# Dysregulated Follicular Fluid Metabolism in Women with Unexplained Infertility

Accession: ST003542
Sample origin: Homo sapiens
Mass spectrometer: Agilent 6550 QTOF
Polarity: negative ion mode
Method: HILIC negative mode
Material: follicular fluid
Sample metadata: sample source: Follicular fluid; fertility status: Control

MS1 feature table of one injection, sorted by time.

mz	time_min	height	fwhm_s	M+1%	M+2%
495.395	2.49	9.0e2	17	-	-
910.440	2.49	7.9e2	20	-	-
836.602	2.54	1.3e3	35	-	-
864.640	2.54	1.3e3	35	72	-
789.017	2.54	1.1e3	43	-	-
657.005	2.54	1.0e3	30	-	-
581.515	2.62	1.2e3	65	-	-
747.015	2.62	9.5e2	61	-	-
560.466	2.62	8.8e2	21	-	-
359.228	2.68	1.3e3	19	-	-
464.306	2.68	1.3e3	74	-	-
636.249	2.68	1.1e3	56	-	-
618.999	2.68	8.5e2	23	-	-
576.277	2.68	7.7e2	27	-	-
615.262	2.79	1.1e3	51	-	-
483.299	2.79	1.0e3	62	-	-
489.268	2.79	1.0e3	27	-	-
589.002	2.79	8.9e2	43	-	-
492.335	2.84	1.2e3	55	-	-
819.022	2.84	1.1e3	37	-	-
879.013	2.84	9.8e2	77	-	-
607.006	2.84	7.8e2	40	-	-
823.021	2.93	1.1e3	34	-	-
810.532	2.99	1.5e3	41	-	-
543.323	2.99	1.0e3	47	-	-
843.016	2.99	1.0e3	31	-	-
617.280	3.07	1.4e3	87	-	-
567.452	3.07	1.3e3	81	-	-
574.448	3.07	1.1e3	66	-	-
257.065	3.07	1.0e3	63	-	-
538.306	3.07	9.8e2	58	-	-
447.337	3.07	9.7e2	70	-	-
973.015	3.07	8.9e2	21	-	-
623.331	3.13	1.5e3	69	-	-
473.354	3.13	1.2e3	53	-	-
538.258	3.13	1.1e3	43	-	-
517.380	3.13	1.1e3	77	-	-
739.015	3.13	1.0e3	43	-	-
689.001	3.13	1.0e3	53	-	-
108.899	3.13	8.4e2	44	-	-
